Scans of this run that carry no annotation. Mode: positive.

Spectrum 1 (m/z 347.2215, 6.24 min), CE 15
    105.0700(57)
    115.0558(53)
    119.0853(64)
    121.0645(74)
    127.0533(28)
    128.0649(36)
    129.0711(44)
    131.0855(59)
    133.0658(38)
    133.1033(32)
    137.0612(33)
    141.0711(26)
    149.1336(52)
    157.1007(49)
    159.0820(47)
    159.1153(38)
    169.1003(67)
    171.1187(32)
    173.0974(33)
    175.1129(59)
    187.1113(29)
    197.1336(38)
    217.1217(26)
    225.1625(52)
    237.1307(28)
    243.1693(34)
    243.1741(39)
    253.1941(87)
    269.1880(40)
    271.2052(53)
    282.1556(29)
    293.1924(43)
    311.2019(42)
    329.2106(100)
    330.2167(38)
    347.2181(78)

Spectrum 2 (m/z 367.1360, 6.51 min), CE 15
    103.0560(13)
    105.0689(26)
    107.0837(14)
    108.0821(12)
    115.0571(27)
    117.0689(13)
    121.0653(12)
    123.1192(18)
    135.0422(12)
    137.0591(16)
    143.0903(13)
    147.0704(14)
    155.0772(17)
    156.0947(19)
    175.1087(12)
    180.1051(12)
    185.0787(12)
    185.1024(13)
    187.0956(14)
    188.0747(13)
    200.0692(15)
    203.0681(30)
    203.0734(38)
    217.0376(18)
    222.1354(12)
    225.1254(14)
    225.1321(17)
    238.1232(15)
    251.1238(14)
    269.1190(22)
    304.1845(12)
    305.1881(13)
    343.0815(16)
    349.1259(14)
    349.1364(12)
    367.1369(100)

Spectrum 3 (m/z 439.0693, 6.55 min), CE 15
    126.9478(40)
    130.0639(70)
    132.0898(34)
    135.1184(33)
    137.0601(68)
    141.0703(36)
    143.9495(33)
    146.0597(59)
    147.9917(36)
    147.9964(79)
    149.0589(34)
    161.0597(33)
    172.9825(33)
    177.0926(33)
    180.1032(61)
    197.0985(42)
    204.1237(36)
    214.9863(37)
    225.1313(50)
    238.0598(52)
    245.1264(64)
    246.1557(39)
    262.1573(35)
    263.1194(43)
    263.1630(98)
    264.1606(40)
    265.1337(95)
    265.1417(41)
    265.1503(66)
    265.1750(100)
    266.1440(37)
    293.1562(56)
    313.2155(33)
    315.1650(48)
    367.2105(54)
    423.1906(34)

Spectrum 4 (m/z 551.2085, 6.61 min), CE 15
    115.0316(6)
    132.0870(6)
    144.9420(7)
    146.0582(6)
    204.0414(6)
    213.1208(12)
    214.0329(6)
    249.1203(8)
    257.1209(6)
    258.9333(6)
    278.1640(7)
    279.0627(7)
    282.0641(6)
    292.1048(7)
    328.1649(7)
    359.1672(6)
    359.2202(8)
    375.1768(100)
    375.2007(8)
    375.2149(35)
    376.1781(33)
    376.2148(13)
    377.0638(10)
    377.2217(20)
    377.2321(10)
    377.4541(8)
    378.2308(12)
    378.2563(11)
    378.2676(13)
    379.2451(9)
    380.2414(6)
    413.1382(7)
    450.2531(8)
    494.1146(6)
    506.2203(7)
    507.2356(8)

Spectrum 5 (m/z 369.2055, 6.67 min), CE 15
    105.0673(57)
    106.0647(46)
    117.0706(40)
    133.1018(43)
    135.0807(43)
    135.0849(46)
    143.0485(38)
    143.0898(41)
    145.1022(100)
    147.1178(99)
    149.1322(80)
    157.0673(49)
    169.1010(41)
    171.1162(62)
    177.1639(59)
    179.0889(59)
    180.1024(37)
    184.0749(41)
    185.1348(93)
    190.1233(46)
    195.1119(42)
    203.0717(83)
    211.1099(77)
    227.1506(59)
    228.0867(81)
    228.1018(37)
    230.1251(38)
    241.1952(40)
    251.1598(46)
    270.1945(60)
    275.0912(42)
    287.0842(42)
    288.7463(70)
    290.1692(38)
    313.1443(42)
    353.2474(51)

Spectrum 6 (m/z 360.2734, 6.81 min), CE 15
    107.0882(46)
    109.1012(43)
    117.0550(70)
    117.0703(73)
    120.0921(52)
    123.0804(57)
    129.0030(48)
    148.0516(58)
    149.0598(45)
    151.0462(54)
    154.9635(43)
    155.0147(70)
    157.1060(48)
    159.1177(97)
    180.0936(54)
    184.0344(45)
    187.0326(57)
    188.0111(64)
    190.1596(43)
    196.1266(60)
    198.1390(81)
    207.1011(49)
    208.0036(51)
    215.1431(70)
    220.0783(50)
    225.1615(48)
    229.1903(45)
    235.0911(45)
    240.1979(48)
    246.0886(48)
    268.2262(57)
    271.1751(44)
    299.2341(100)
    313.1965(66)
    343.1366(97)
    360.2742(61)

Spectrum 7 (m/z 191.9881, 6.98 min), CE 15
    105.0717(59)
    107.0476(45)
    107.0736(19)
    112.9980(56)
    115.0557(23)
    117.0330(19)
    124.0765(35)
    131.0050(23)
    133.0614(55)
    133.0656(26)
    134.0667(22)
    135.0443(21)
    135.0791(78)
    136.0854(25)
    146.9540(37)
    150.0473(33)
    151.0118(51)
    151.0518(66)
    152.0625(84)
    153.0674(26)
    155.9142(45)
    162.8280(29)
    165.0669(16)
    165.0724(74)
    167.0608(25)
    177.0620(27)
    178.0771(100)
    179.0675(29)
    179.0846(25)
    180.0438(29)
    188.2166(27)

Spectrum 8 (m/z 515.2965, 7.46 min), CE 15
    105.0724(65)
    108.0880(48)
    115.0335(37)
    118.0674(54)
    133.0996(53)
    169.1038(41)
    170.9919(37)
    177.0890(44)
    199.0206(41)
    205.0877(37)
    211.1495(79)
    215.1361(43)
    223.0254(48)
    225.1650(54)
    291.8702(36)
    301.1107(40)
    323.1972(44)
    328.0527(38)
    339.1869(36)
    339.2831(44)
    339.6967(43)
    340.2454(37)
    341.1997(50)
    341.2101(46)
    343.1849(86)
    343.2232(65)
    354.0242(37)
    357.2733(51)
    377.2783(53)
    392.7370(58)
    406.2215(100)
    469.2213(59)
    473.2281(56)
    479.7120(37)
    497.2960(79)
    515.2889(45)

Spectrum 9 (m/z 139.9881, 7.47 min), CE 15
    115.0543(100)

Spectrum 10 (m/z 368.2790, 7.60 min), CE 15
    115.0531(38)
    119.1050(60)
    135.9833(48)
    136.9875(42)
    141.9424(33)
    142.8143(40)
    144.0987(94)
    147.1088(75)
    149.1291(67)
    153.9615(31)
    155.0831(46)
    155.1253(100)
    157.0965(56)
    163.0183(31)
    181.1040(48)
    189.8283(40)
    195.0754(41)
    207.0800(54)
    213.0211(67)
    229.0542(77)
    256.1317(79)
    266.9997(50)
    269.1562(50)
    270.2761(94)
    275.0727(92)
    280.0679(40)
    287.0317(44)
    292.6792(48)
    294.8744(35)
    296.2119(38)
    304.0135(35)
    317.1019(50)
    331.0562(42)
    343.0447(38)
    355.2944(40)
    368.2745(67)

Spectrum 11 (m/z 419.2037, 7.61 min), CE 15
    102.0533(32)
    106.0744(28)
    109.1000(100)
    140.8917(38)
    152.9614(30)
    159.0413(28)
    161.1252(38)
    173.0975(45)
    179.0813(28)
    183.1169(30)
    194.9264(47)
    199.0160(30)
    200.9998(53)
    238.0944(42)
    249.0713(30)
    256.2415(47)
    265.7932(36)
    267.0320(40)
    273.1085(38)
    279.1180(36)
    304.0279(32)
    305.9884(42)
    310.2967(58)
    321.2089(40)
    351.0081(34)
    353.2877(51)
    359.1663(81)
    360.8375(38)
    377.2231(36)
    379.9381(75)
    394.1065(72)
    401.1883(64)
    402.2706(55)
    404.4479(32)
    406.1919(74)
    413.1927(51)

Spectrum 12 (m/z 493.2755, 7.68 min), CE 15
    129.0553(3)
    134.9762(5)
    151.1113(7)
    199.1471(3)
    232.2957(3)
    261.1192(7)
    279.1364(4)
    285.1532(3)
    302.2113(3)
    303.1012(4)
    317.2092(8)
    319.2259(12)
    320.2343(3)
    321.0513(4)
    321.2431(4)
    322.2205(5)
    331.1685(4)
    333.0944(13)
    343.3993(8)
    346.1281(4)
    354.9378(4)
    370.6978(3)
    390.2032(4)
    391.1690(11)
    403.3471(4)
    405.1892(12)
    407.2040(4)
    419.2071(8)
    435.2788(8)
    441.2600(4)
    451.0263(4)
    475.2675(44)
    476.2673(6)
    476.2773(7)
    481.5150(3)
    493.2765(100)

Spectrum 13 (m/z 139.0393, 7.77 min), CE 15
    113.0419(100)

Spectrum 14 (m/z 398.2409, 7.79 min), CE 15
    398.2407(100)

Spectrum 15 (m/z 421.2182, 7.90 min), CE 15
    117.0674(33)
    121.0296(33)
    149.1356(24)
    161.0635(18)
    183.0653(24)
    183.0918(37)
    189.1639(23)
    199.0237(33)
    217.0301(100)
    228.1160(19)
    231.0352(42)
    245.2495(19)
    246.1881(58)
    283.1372(25)
    286.0078(19)
    323.1509(20)
    363.2006(25)
    376.2643(27)
    379.2194(43)
    421.2150(38)

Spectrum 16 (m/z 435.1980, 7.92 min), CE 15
    104.1007(36)
    132.1399(33)
    133.8704(34)
    140.0694(38)
    161.9319(35)
    170.8477(34)
    171.0970(32)
    179.1884(40)
    196.1055(75)
    213.1404(51)
    217.9177(42)
    221.9364(32)
    222.7759(35)
    255.1485(38)
    289.1680(34)
    291.1820(38)
    292.2378(32)
    303.2887(42)
    312.7771(41)
    313.9070(40)
    321.1778(33)
    322.3678(68)
    325.6546(32)
    327.1353(32)
    336.2733(100)
    354.8184(39)
    360.8882(51)
    367.6595(55)
    371.2994(47)
    373.7380(36)
    381.3094(65)
    385.7949(43)
    398.7310(41)
    409.4805(57)
    411.9104(57)
    418.1747(33)

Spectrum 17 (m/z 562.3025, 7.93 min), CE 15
    119.0178(38)
    149.0972(64)
    158.9561(27)
    162.1107(74)
    197.0462(24)
    197.1638(24)
    229.0515(22)
    243.1784(38)
    286.8303(22)
    300.8568(28)
    314.1547(30)
    315.8761(26)
    325.7703(24)
    343.6850(28)
    370.8766(31)
    375.2011(32)
    376.8434(50)
    390.2560(22)
    396.8916(27)
    397.3886(26)
    410.2699(26)
    442.2178(24)
    443.3224(53)
    444.1729(23)
    445.2725(24)
    451.8221(35)
    455.1698(74)
    458.8350(27)
    466.2893(23)
    484.4612(28)
    487.2390(34)
    503.2720(30)
    511.0956(24)
    534.4945(32)
    560.6272(76)
    562.3052(100)

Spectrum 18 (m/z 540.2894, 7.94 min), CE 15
    130.0000(34)
    193.1222(34)
    206.0357(34)
    229.1079(52)
    233.0398(52)
    234.1475(59)
    243.0113(57)
    246.0565(31)
    317.1173(43)
    317.1888(26)
    321.0917(24)
    347.0845(53)
    356.2203(26)
    357.7631(40)
    365.2393(48)
    365.2665(28)
    390.7525(47)
    395.9598(31)
    419.2302(38)
    453.0904(29)
    460.0531(60)
    466.0835(67)
    472.2687(81)
    482.1533(100)
    483.5629(28)
    502.2128(36)
    516.5070(26)
    535.3187(26)
    538.4473(40)

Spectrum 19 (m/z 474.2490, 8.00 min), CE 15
    102.1257(11)
    129.8634(11)
    146.0097(11)
    160.8375(11)
    163.2047(15)
    169.0964(12)
    192.9571(14)
    198.1337(12)
    235.1033(15)
    275.0074(13)
    276.0122(11)
    280.0936(14)
    313.1175(14)
    318.3488(15)
    320.0234(11)
    331.1040(11)
    332.7265(15)
    338.4030(18)
    345.1749(14)
    354.3295(12)
    359.9025(12)
    365.6978(20)
    377.2444(13)
    380.2124(15)
    397.0190(12)
    403.1349(11)
    415.7025(19)
    417.3629(10)
    429.4905(19)
    435.2070(16)
    452.4448(15)
    455.7840(12)
    457.2179(11)
    463.1640(11)
    474.2439(36)
    474.2514(100)

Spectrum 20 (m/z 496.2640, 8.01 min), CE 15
    168.0383(33)
    179.9339(41)
    184.9240(40)
    189.1651(43)
    191.9121(30)
    245.1058(48)
    259.8319(30)
    290.7327(65)
    319.0115(41)
    323.2929(100)
    331.2353(31)
    347.7484(44)
    355.2714(31)
    361.2602(57)
    367.8017(35)
    369.3042(43)
    369.8860(43)
    377.8645(31)
    400.0123(94)
    400.9745(52)
    401.7101(33)
    402.2011(69)
    417.0940(87)
    419.8581(54)
    452.9214(37)
    458.4142(57)
    460.6778(69)
    467.7645(52)
    468.4550(41)
    476.5502(33)
    477.5573(33)
    481.1462(39)
    481.3039(57)
    487.3450(85)
    496.2590(77)
    496.2687(91)

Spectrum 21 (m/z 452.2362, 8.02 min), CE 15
    121.9218(38)
    157.0143(31)
    177.9572(31)
    185.8880(54)
    204.0668(31)
    229.7393(40)
    262.9363(44)
    277.1463(35)
    277.2155(33)
    279.2313(54)
    294.7700(31)
    302.7589(58)
    305.2072(29)
    307.7957(67)
    311.1104(42)
    325.2246(46)
    333.0153(58)
    363.7805(81)
    368.1144(35)
    380.2344(48)
    393.3116(31)
    400.2467(38)
    404.1817(100)
    413.2564(50)
    435.2600(50)
    436.8192(40)
    444.0558(65)

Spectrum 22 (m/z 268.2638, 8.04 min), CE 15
    117.0697(33)
    123.0446(70)
    156.9066(41)
    179.0891(55)
    191.1823(37)
    203.9695(29)
    209.1167(28)
    212.0758(35)
    212.1171(29)
    213.1125(48)
    214.1229(28)
    215.0868(64)
    223.0341(39)
    226.0937(35)
    227.1515(28)
    268.2655(100)

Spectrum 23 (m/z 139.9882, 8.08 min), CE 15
    100.9548(58)
    100.9588(100)
    121.0390(63)

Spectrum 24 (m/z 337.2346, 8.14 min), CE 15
    112.0455(24)
    112.9890(14)
    121.9821(17)
    129.8254(19)
    135.1567(16)
    135.1718(25)
    137.0440(20)
    138.8221(16)
    150.0327(19)
    150.9564(13)
    155.1431(22)
    161.8787(17)
    161.9854(18)
    188.0897(30)
    194.8955(14)
    198.8040(14)
    227.1235(25)
    236.0409(22)
    239.1363(16)
    241.2940(22)
    245.2550(17)
    255.8077(19)
    258.2745(14)
    266.2816(16)
    266.2950(54)
    290.8101(17)
    293.2459(18)
    297.1830(23)
    302.7024(16)
    308.9147(23)
    311.3383(14)
    315.7135(39)
    321.2051(18)
    321.8208(14)
    337.2299(32)
    337.2388(100)

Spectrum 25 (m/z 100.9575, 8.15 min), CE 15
    100.5844(100)

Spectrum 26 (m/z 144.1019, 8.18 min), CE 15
    101.9562(95)
    104.0235(100)
    128.0609(95)

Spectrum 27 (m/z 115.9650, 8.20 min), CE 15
    112.1874(100)

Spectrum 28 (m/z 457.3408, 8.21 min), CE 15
    138.0328(45)
    145.0500(29)
    153.0930(26)
    155.0886(38)
    164.0507(31)
    167.0328(43)
    177.1640(38)
    183.0812(53)
    184.8914(45)
    186.8879(29)
    189.1625(31)
    233.0278(50)
    236.8472(26)
    239.1195(59)
    264.1964(26)
    273.1513(31)
    322.2136(47)
    333.7262(66)
    336.1901(47)
    338.0357(36)
    378.1196(48)
    409.7787(33)
    415.2810(31)
    415.3329(50)
    416.2895(59)
    440.2144(38)
    446.1148(24)
    457.3423(100)

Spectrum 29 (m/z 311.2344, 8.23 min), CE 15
    124.1122(5)
    134.0106(11)
    147.0998(6)
    172.1159(8)
    174.9009(5)
    192.0966(7)
    199.1392(18)
    201.1074(8)
    210.8748(8)
    214.0219(10)
    214.8314(11)
    271.8178(5)
    303.8143(100)

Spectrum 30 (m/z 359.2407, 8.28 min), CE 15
    155.9836(1)
    184.8944(1)
    219.0711(1)
    336.1748(1)
    353.3378(1)
    359.2406(100)

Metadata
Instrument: Waters SYNAPT G2-S
